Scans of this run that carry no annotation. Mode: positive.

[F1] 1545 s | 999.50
624.993	999
883.333	916
547.098	656
976.875	536
787.295	472
960.952	396
678.525	336
934.947	248
644.833	131

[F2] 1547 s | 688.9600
670.705	999
670.108	942
671.610	591
526.365	575
642.166	366
643.391	361
560.980	322
645.391	292
349.163	285
416.261	283
369.165	264
586.562	251
661.388	241
401.144	235
625.234	191
617.273	188
472.061	184
568.224	183
443.200	182
559.992	181
471.029	180
527.845	175

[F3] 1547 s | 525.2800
507.099	999
508.190	660
482.146	446
481.296	263
479.234	243
498.270	207
497.190	199
346.312	191
382.152	170
487.065	161
409.064	159
464.298	151
336.394	149
445.528	149
455.206	147
411.193	140
443.421	140
489.312	132
363.104	120
322.905	118
395.289	111
417.289	110

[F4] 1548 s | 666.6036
648.639	999
622.287	480
379.182	383
623.176	365
648.004	323
523.321	244
414.234	203
387.191	201
459.142	176
597.989	176
649.514	169
583.056	168
621.432	167
504.330	161
514.332	160
488.145	156
586.233	153
629.775	153
609.360	149
638.352	145
511.144	143
328.164	142

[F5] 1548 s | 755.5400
696.407	999
695.740	498
737.181	323
571.379	141
572.431	130
697.533	127
486.708	122
645.223	110
715.110	109
738.188	108
550.029	106
519.390	105
595.610	103
710.869	94
612.594	87
351.989	78
712.308	67
337.258	67
468.938	65
699.386	61
393.327	59
682.661	57

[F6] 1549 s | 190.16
148.868	999
119.951	708
148.036	457
162.111	438
172.916	411
133.912	370
172.183	319
121.121	316
175.162	168
147.048	163
161.047	159
108.037	123
135.934	105
145.110	82
107.006	71
163.063	66
102.095	63
59.034	62
145.997	58
110.987	58
131.109	55
109.996	51

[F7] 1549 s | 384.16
365.928	999
366.444	770
340.269	381
324.178	321
356.194	298
338.342	253
311.335	247
365.124	216
214.101	186
210.144	169
274.017	150
243.270	148
341.804	143
281.058	136
198.188	129
341.081	112
375.148	111
207.882	108
367.263	105
285.056	104
259.182	102
339.146	100

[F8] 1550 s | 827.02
808.005	999
809.277	897
659.507	462
591.437	391
522.388	363
429.310	344
473.115	323
782.295	323
385.225	317
709.620	302
476.553	298
509.424	290
519.186	281
581.092	271
437.221	269
568.184	266
766.436	253
671.368	250
706.981	247
471.393	239
515.843	234
459.117	223

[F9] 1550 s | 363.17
345.090	999
251.042	655
344.220	319
346.102	269
321.240	149
320.051	141
335.222	140
319.048	138
303.114	137
317.189	128
318.155	112
226.961	108
278.062	90
305.163	85
235.152	79
276.255	78
298.155	77
327.011	76
304.116	69
191.087	67
225.953	64
299.272	64

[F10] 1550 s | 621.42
603.244	999
563.332	558
577.369	503
505.530	405
593.973	304
559.537	259
459.027	236
517.216	215
603.918	197
323.053	174
494.487	171
346.071	169
453.009	169
580.677	167
461.219	156
549.713	149
545.178	144
436.469	139
531.377	138
564.381	133
578.058	132
349.134	119

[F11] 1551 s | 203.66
185.949	999
126.012	660
175.012	401
162.013	332
189.002	308
176.059	278
161.087	209
168.002	204
186.947	165
185.002	163
158.103	149
148.097	144
146.007	140
174.063	139
160.098	137
122.029	81
137.958	80
159.103	74
146.958	69
135.981	68
122.961	65
162.963	62

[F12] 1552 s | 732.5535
714.318	999
436.415	946
343.229	627
695.171	593
476.420	530
670.638	507
530.199	504
604.291	504
519.172	392
356.912	332
715.433	314
501.001	308
496.411	304
624.329	290
650.534	274
367.842	271
549.973	265
618.096	264
402.339	258
475.395	255
545.304	247
478.446	244

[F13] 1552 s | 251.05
233.067	999
232.116	387
191.132	248
205.047	239
153.031	224
214.930	208
223.078	131
177.920	119
234.198	109
192.138	107
151.993	87
200.014	86
204.087	81
189.965	73
222.166	61
195.205	61
165.983	61
209.253	57
208.135	56
150.192	54
180.087	51
206.222	51

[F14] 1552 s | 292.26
219.206	999
274.027	283
275.213	103
233.139	75
264.134	57
232.220	55
265.095	52
246.033	50
220.129	48
248.108	46
247.159	42
250.107	38
277.065	35
222.133	34
192.095	31
206.049	29
248.747	28
278.047	25
256.172	25
204.202	23
221.010	23
231.235	21

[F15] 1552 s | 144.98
84.985	999
126.966	892
88.012	413
86.059	284
127.997	244
70.962	232
126.105	219
99.112	202
115.082	155
74.038	111
73.010	84
102.115	50
116.953	48
114.026	44
56.083	22
103.000	21

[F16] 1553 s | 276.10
258.120	999
230.122	387
257.191	333
232.065	240
259.212	162
216.973	156
248.223	147
217.984	137
234.055	129
162.006	127
203.194	127
216.083	120
246.274	110
214.936	104
231.111	102
175.165	100
188.119	96
176.039	96
261.157	89
240.125	79
245.253	78
244.111	75

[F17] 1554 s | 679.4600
679.470	999
661.267	318
660.594	260
635.150	141
446.289	122
549.439	101
621.434	99
463.172	96
636.041	85
619.408	77
354.824	69
669.550	59
597.171	56
346.262	55
649.489	55
427.358	53
488.459	51
599.259	51
505.415	50
476.330	49
511.809	49
620.498	48

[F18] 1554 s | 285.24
253.161	999
267.165	544
268.172	254
257.097	173
243.188	169
241.180	142
258.201	134
240.163	125
235.241	116
271.280	104
200.102	82
215.051	78
181.077	63
227.028	62
226.263	59
190.197	59
244.228	58
239.062	57
213.171	54
199.073	51
187.143	48
229.039	46

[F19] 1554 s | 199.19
181.157	999
138.971	525
157.052	330
171.045	330
182.120	319
122.039	259
82.989	255
111.117	254
167.172	217
155.160	177
97.022	158
153.109	149
112.069	134
166.181	127
184.070	122
94.081	118
163.017	109
98.037	108
154.032	105
129.041	101
135.925	96
70.057	78

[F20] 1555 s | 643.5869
625.361	999
624.797	391
546.141	318
597.113	261
600.262	243
608.441	231
582.317	220
611.321	215
578.996	202
479.214	201
626.037	197
374.382	162
409.392	157
403.151	151
540.239	141
615.106	141
463.233	139
589.332	132
599.287	131
339.086	130
415.752	130
441.048	130

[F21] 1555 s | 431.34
413.248	999
414.205	130
403.250	91
373.250	72
395.204	53
371.363	51
369.146	49
387.203	48
404.094	43
372.332	37
389.305	37
416.295	35
200.980	32
362.809	32
385.202	29
311.178	28
313.074	26
368.293	26
312.331	25
399.030	24
370.100	24
343.136	24

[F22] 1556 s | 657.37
657.372	999
639.337	238
613.229	171
638.628	144
640.456	121
599.223	114
588.630	107
557.063	90
611.380	80
558.999	61
369.108	60
351.229	57
447.261	57
613.887	49
353.059	49
595.073	47
432.904	47
544.155	42
552.306	42
370.263	39
334.083	39
560.210	38

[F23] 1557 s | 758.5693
741.050	999
639.529	743
731.415	742
596.984	709
714.344	699
749.582	685
729.859	684
740.216	660
690.063	656
377.253	646
586.464	627
681.415	558
698.267	460
512.572	455
720.153	383
698.917	359
553.917	325
613.222	320
413.033	313
575.200	310
638.427	305
439.308	299

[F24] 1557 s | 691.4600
463.331	999
673.364	811
647.327	347
603.490	243
629.937	195
525.586	192
672.594	183
663.258	120
394.286	97
631.273	97
648.119	92
270.133	86
464.380	86
359.200	83
632.757	81
491.726	78
622.900	78
614.211	70
395.173	68
505.415	67
675.403	66
388.093	62

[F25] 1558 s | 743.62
725.499	999
726.024	507
624.223	453
683.581	410
675.143	350
699.642	332
697.186	322
726.605	300
540.972	299
724.911	291
685.647	289
327.320	278
623.214	268
606.232	233
501.179	229
571.078	219
546.144	216
455.334	210
583.227	207
698.235	199
294.149	193
383.936	191

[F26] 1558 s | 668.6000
651.128	999
650.252	667
610.154	464
565.276	383
627.228	334
431.075	325
428.225	268
390.121	252
411.065	218
631.136	216
535.500	210
625.276	210
318.048	208
461.324	203
626.310	201
623.299	192
607.081	190
633.144	182
406.415	181
450.341	181
324.345	177
641.180	175

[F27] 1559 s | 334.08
316.107	999
306.140	874
315.238	799
288.097	635
272.084	578
290.052	394
274.164	327
289.133	325
317.120	268
292.219	242

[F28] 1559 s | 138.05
95.927	999
96.923	603
110.034	345
119.849	161
69.091	115
95.061	77
121.081	75
81.999	65
134.881	47
71.056	33
108.000	12

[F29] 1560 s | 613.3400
595.177	999
569.214	434
594.304	286
545.130	225
529.503	200
596.255	191
525.686	185
537.447	179
577.240	169
571.131	167
585.320	156
586.411	145
533.190	138
554.487	127
399.379	120
477.237	120
506.070	111
493.343	109
347.152	108
489.401	107
567.114	105
555.416	104

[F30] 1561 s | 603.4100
375.246	999
585.203	554
586.263	161
572.105	145
545.332	136
515.546	118
392.828	117
561.680	113
367.217	105
559.273	103
523.137	84
466.860	83
327.274	78
254.138	77
567.288	77
266.148	75
575.406	75
331.310	74
475.062	68
333.217	67
535.238	66
357.103	61

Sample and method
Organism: Ircinia campana
Acquired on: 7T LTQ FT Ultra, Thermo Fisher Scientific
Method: reverse phase LC, positive ESI, FT-ICR
Treatment: exhalent seawater
Setting: near-shore hard bottom reef
Material: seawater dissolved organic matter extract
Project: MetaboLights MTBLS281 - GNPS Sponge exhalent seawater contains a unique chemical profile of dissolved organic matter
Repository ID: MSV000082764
